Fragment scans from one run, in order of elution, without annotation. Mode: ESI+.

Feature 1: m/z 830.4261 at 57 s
above 50% of base peak: 415.2116 / 399.1966 / 416.2228. 15-50%: 432.2376 / 830.4261 / 119.0864. below 15%: 343.1311 / 398.2056 / 397.1998 / 414.2218.

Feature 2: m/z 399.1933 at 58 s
above 50% of base peak: 343.1292 / 399.1918. 15-50%: 119.0855 / 287.0681. below 15%: 338.9667 / 299.1585 / 227.0457 / 283.1106 / 220.1256 / 235.1478.

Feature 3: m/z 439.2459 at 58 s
above 50% of base peak: 119.0856 / 439.2466. 15-50%: 261.1122 / 133.0635. below 15%: 245.1138 / 256.9703 / 195.0426 / 239.1380 / 115.0559 / 69.0362.

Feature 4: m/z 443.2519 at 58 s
above 50% of base peak: 443.2498 / 59.0630. below 15%: 119.0844 / 389.3393 / 120.0879 / 147.1186.

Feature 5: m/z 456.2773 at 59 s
above 50% of base peak: 59.0631. 15-50%: 421.3333 / 156.1373 / 439.3456 / 403.3222 / 385.3100. below 15%: 60.0666 / 163.0708 / 439.2229 / 223.1741.

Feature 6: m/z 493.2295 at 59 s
above 50% of base peak: 493.2242. 15-50%: 195.0358 / 59.0625. below 15%: 449.1312 / 451.1643 / 184.0734 / 364.1780 / 119.0886 / 116.9695 / 308.1114.

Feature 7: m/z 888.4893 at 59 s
above 50% of base peak: 474.2768 / 439.2407 / 888.4816 / 415.2104. 15-50%: 263.1291 / 261.1098 / 457.2602 / 473.2633 / 432.2422 / 474.3091.

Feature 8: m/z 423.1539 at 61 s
above 50% of base peak: 423.1562. 15-50%: 346.0227 / 406.1592. below 15%: 350.1049 / 405.1624 / 349.0994 / 321.0118 / 172.9427 / 214.9941 / 349.0875.

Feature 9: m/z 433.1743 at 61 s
above 50% of base peak: 416.2155. 15-50%: 119.0859 / 120.0889 / 135.0807. below 15%: 415.2114 / 136.0844 / 282.1423 / 433.1788 / 281.1389 / 133.0651.

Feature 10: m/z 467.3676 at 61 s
above 50% of base peak: 413.3484 / 431.3537 / 449.3620 / 394.0869 / 450.1513. 15-50%: 403.3638 / 450.1793 / 407.1818 / 403.3362 / 393.0851.

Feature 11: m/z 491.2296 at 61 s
above 50% of base peak: 491.2317. 15-50%: 59.0632. below 15%: 432.2196 / 431.2182 / 195.0334 / 368.9815 / 431.2511 / 387.2510 / 431.0724 / 286.2419.

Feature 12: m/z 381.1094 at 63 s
above 50% of base peak: 381.1077. below 15%: 347.0103 / 200.9719 / 260.9572 / 240.9838 / 260.9806 / 218.9812 / 214.9525 / 278.9688 / 172.9386.

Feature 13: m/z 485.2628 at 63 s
above 50% of base peak: 485.2671 / 450.3607 / 468.3748 / 432.3535 / 478.3245. 15-50%: 404.3644 / 414.3430 / 412.2676 / 431.3397 / 59.0636.

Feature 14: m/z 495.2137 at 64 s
above 50% of base peak: 495.2126. 15-50%: 184.0724. below 15%: 185.0753 / 435.1653 / 477.3136 / 374.9381 / 104.1075 / 125.0007 / 216.9509.

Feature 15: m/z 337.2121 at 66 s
above 50% of base peak: 337.2113 / 59.0630. 15-50%: 216.9490 / 133.0652. below 15%: 279.0957 / 159.1169 / 277.0277 / 187.1082 / 319.2620 / 256.9642.

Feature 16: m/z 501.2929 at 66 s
above 50% of base peak: 501.2921. below 15%: 59.0634 / 195.0401 / 360.2572 / 442.2628 / 380.9560 / 159.1159 / 419.1974 / 483.2542 / 440.9666.

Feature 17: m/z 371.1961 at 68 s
above 50% of base peak: 59.0623. 15-50%: 195.0350. below 15%: 116.9680 / 329.0037 / 268.2630 / 157.0975 / 354.1987 / 293.0002 / 185.1286 / 311.1872.

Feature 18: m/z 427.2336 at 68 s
above 50% of base peak: 427.2374. 15-50%: 59.0636. below 15%: 232.9911 / 119.0888.

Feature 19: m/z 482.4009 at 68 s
above 50% of base peak: 184.0733. 15-50%: 447.3452 / 482.3997 / 465.3628 / 429.3336. below 15%: 283.1765 / 411.3260 / 464.3148 / 279.2300 / 331.2661.

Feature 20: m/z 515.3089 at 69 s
above 50% of base peak: 515.3107. 15-50%: 457.2881. below 15%: 59.0628 / 237.0805 / 217.0186 / 321.2373 / 195.0376 / 456.2908 / 100.1119 / 497.3139.

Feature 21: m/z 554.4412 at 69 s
above 50% of base peak: 519.4030 / 537.4108 / 501.3896. 15-50%: 554.4374 / 496.3292. below 15%: 483.3859 / 389.3398 / 481.1729 / 279.2309 / 397.1979.

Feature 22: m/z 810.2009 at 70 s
above 50% of base peak: 616.1751 / 810.2018. 15-50%: 397.2004.

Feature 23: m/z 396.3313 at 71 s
above 50% of base peak: 379.3035 / 396.3302. 15-50%: 239.1491 / 149.0240 / 133.0858 / 89.0620 / 379.2122. below 15%: 249.0770 / 177.1116 / 261.1476.

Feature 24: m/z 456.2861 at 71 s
above 50% of base peak: 456.2827. 15-50%: 59.0630 / 156.1384. below 15%: 60.0659 / 98.0969 / 439.3404 / 439.2631 / 438.3377 / 397.2117 / 398.2496.

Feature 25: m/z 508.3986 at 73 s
above 50% of base peak: 473.3600 / 491.3697. 15-50%: 455.3530 / 377.2675 / 341.2538 / 437.3412. below 15%: 223.1676 / 343.2712 / 491.2888 / 269.1874.

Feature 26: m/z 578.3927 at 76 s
above 50% of base peak: 520.3372. 15-50%: 184.0730. below 15%: 578.3906 / 502.3266.

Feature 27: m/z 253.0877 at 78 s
above 50% of base peak: 195.0364 / 116.9680. 15-50%: 59.0631. below 15%: 253.0912 / 134.9787 / 114.9541 / 152.9891 / 88.9378.

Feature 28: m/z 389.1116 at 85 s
above 50% of base peak: 195.0364. 15-50%: 116.9685 / 371.0559. below 15%: 223.0635 / 207.0326 / 281.0488 / 225.0445 / 134.9792 / 149.0463.

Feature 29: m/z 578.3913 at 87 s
above 50% of base peak: 520.3402. below 15%: 184.0730 / 578.3929 / 518.3224 / 502.3313 / 104.1081.

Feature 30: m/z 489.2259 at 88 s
above 50% of base peak: 489.2312. 15-50%: 59.0636. below 15%: 195.0363 / 409.1715 / 369.1588 / 105.0709 / 429.0613 / 119.0878 / 431.1674 / 237.0831.

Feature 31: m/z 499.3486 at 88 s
above 50% of base peak: 499.3460. 15-50%: 184.0741 / 186.0775 / 185.0765. below 15%: 187.0824 / 482.3787 / 59.0627 / 481.3407 / 496.3512 / 127.0030.

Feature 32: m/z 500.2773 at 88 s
above 50% of base peak: 500.2759 / 457.2315. below 15%: 439.2214 / 184.0732 / 337.2762 / 185.0755 / 119.0869 / 377.2691 / 186.0781 / 359.2479.

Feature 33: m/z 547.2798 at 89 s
above 50% of base peak: 184.0734. 15-50%: 547.2783 / 529.3461 / 185.0765. below 15%: 104.1075 / 530.3725 / 59.0633 / 124.9998 / 195.0351 / 86.0968.

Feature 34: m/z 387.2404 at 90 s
above 50% of base peak: 267.1638. 15-50%: 285.1737 / 327.1841. below 15%: 345.1956 / 303.1849 / 327.2177 / 327.0736 / 195.0372 / 98.9785.

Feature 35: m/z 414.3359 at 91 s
above 50% of base peak: 414.3366. 15-50%: 397.2014 / 397.2963 / 271.1545. below 15%: 263.1281 / 133.0634 / 119.0846 / 379.3251 / 121.0629 / 165.0916.

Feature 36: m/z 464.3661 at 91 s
above 50% of base peak: 447.1689. 15-50%: 447.3484. below 15%: 429.3365 / 223.1702 / 391.1031 / 411.3287 / 259.0107 / 335.0439 / 335.1801 / 401.3461.

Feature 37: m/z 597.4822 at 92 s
above 50% of base peak: 597.4758. 15-50%: 535.2914 / 580.1613 / 59.0631. below 15%: 523.1242 / 534.2823 / 517.3505 / 195.0366 / 496.3546 / 479.2639.

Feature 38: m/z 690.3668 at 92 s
above 50% of base peak: 496.3395. below 15%: 690.3672 / 184.0733 / 478.3295.

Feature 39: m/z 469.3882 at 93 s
above 50% of base peak: 469.3872 / 415.3574 / 433.3666. 15-50%: 291.2310 / 367.3557. below 15%: 451.3753 / 397.3446 / 349.3444 / 263.2352 / 452.3698.

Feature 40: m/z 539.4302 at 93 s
above 50% of base peak: 521.4155. 15-50%: 539.4309 / 503.3992 / 504.4108 / 503.4179 / 468.3982 / 522.4167. below 15%: 521.3499 / 391.3529 / 485.3917.

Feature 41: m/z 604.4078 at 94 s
above 50% of base peak: 546.3535. below 15%: 604.4152 / 184.0740 / 528.3427.

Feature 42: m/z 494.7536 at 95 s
above 50% of base peak: 477.2046 / 435.1617 / 477.2202 / 440.3726. 15-50%: 184.0744 / 395.3310. below 15%: 229.0029 / 476.3874 / 124.9996.

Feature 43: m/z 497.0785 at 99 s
above 50% of base peak: 184.0738. 15-50%: 478.3287 / 104.1082. below 15%: 479.3319 / 125.0001 / 185.0761 / 86.0979 / 313.2731.

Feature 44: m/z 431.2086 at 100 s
above 50% of base peak: 431.2094. 15-50%: 225.0405. below 15%: 237.0839 / 161.0917 / 195.0353 / 140.9860 / 225.0675 / 95.0324 / 225.0803 / 159.0170.

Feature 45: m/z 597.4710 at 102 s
above 50% of base peak: 597.4668. 15-50%: 535.2916. below 15%: 496.3356 / 580.1732 / 184.0723 / 479.2614 / 59.0633 / 497.3431 / 498.3537 / 580.1520.

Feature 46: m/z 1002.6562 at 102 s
above 50% of base peak: 1002.6577. 15-50%: 991.6700 / 518.3188 / 496.3372. below 15%: 534.2996 / 522.3611 / 674.3027 / 544.3354 / 497.3441 / 523.3554.

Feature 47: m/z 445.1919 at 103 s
above 50% of base peak: 445.1911. 15-50%: 389.1262. below 15%: 223.0491 / 297.1249 / 271.2026 / 279.1134 / 333.0653 / 335.1795 / 215.1450 / 428.1411.

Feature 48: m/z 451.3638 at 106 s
above 50% of base peak: 434.1584. 15-50%: 390.9767 / 433.3718 / 283.1704. below 15%: 245.0017 / 434.1821 / 147.1190 / 59.0652.

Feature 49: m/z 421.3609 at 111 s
above 50% of base peak: 421.3614. 15-50%: 59.0634. below 15%: 275.0066 / 256.9979 / 256.9687 / 214.9524 / 363.1695 / 404.2906 / 281.1549 / 313.9983.

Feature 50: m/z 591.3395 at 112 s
above 50% of base peak: 591.3436. 15-50%: 533.3517. below 15%: 59.0630 / 478.0544 / 195.0363 / 494.4159 / 540.0654 / 466.0678 / 397.2865 / 435.1660.

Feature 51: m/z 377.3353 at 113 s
above 50% of base peak: 256.9649 / 319.1956 / 377.3339. 15-50%: 59.0629 / 274.9765. below 15%: 292.9778 / 337.2044 / 98.9748 / 214.9550 / 195.1250.

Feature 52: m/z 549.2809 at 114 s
above 50% of base peak: 549.2833. below 15%: 59.0628 / 184.0731 / 490.2426 / 437.1918 / 185.0768 / 435.1693 / 531.3619 / 104.1085 / 195.0361.

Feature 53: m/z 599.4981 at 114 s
above 50% of base peak: 319.1945. 15-50%: 599.4898 / 337.2045. below 15%: 59.0630.

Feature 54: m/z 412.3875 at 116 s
above 50% of base peak: 412.3913 / 59.0631. 15-50%: 217.0179 / 218.0194. below 15%: 359.3066 / 352.2206 / 77.0463 / 374.2909 / 352.0431 / 150.0292.

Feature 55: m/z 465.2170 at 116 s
above 50% of base peak: 235.1484 / 331.1476. 15-50%: 220.1239 / 237.1632 / 465.2189 / 281.1113. below 15%: 223.1505 / 197.0715 / 313.1321 / 119.0868.

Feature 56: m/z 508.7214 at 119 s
above 50% of base peak: 367.2839. 15-50%: 104.1085. below 15%: 491.3040 / 184.0729 / 251.1991 / 435.1673 / 229.0018 / 473.3581 / 491.2333 / 491.3626.

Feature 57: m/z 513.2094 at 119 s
above 50% of base peak: 457.1507. below 15%: 184.0720 / 186.0784 / 185.0745 / 393.1816 / 250.9870 / 495.3499.

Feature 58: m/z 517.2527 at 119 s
above 50% of base peak: 458.2948. 15-50%: 457.2912 / 119.0859 / 104.1091. below 15%: 328.2925 / 414.2573 / 466.0404 / 307.1230 / 500.2863 / 456.9511.

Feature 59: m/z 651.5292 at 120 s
above 50% of base peak: 651.5300. below 15%: 59.0619 / 511.3633 / 595.2522 / 539.2040 / 219.1737 / 578.2589 / 457.3292 / 510.3527 / 595.2702.

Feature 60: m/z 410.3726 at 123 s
above 50% of base peak: 410.3752 / 59.0633. below 15%: 149.0228 / 393.2282 / 375.2518.

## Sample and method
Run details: method: positive ion mode; run type: pooled QC
Project: Metabolomics Workbench ST000667 - GNPS - Diabetic Microvascular Plasma/Tissue Comparison
Accession: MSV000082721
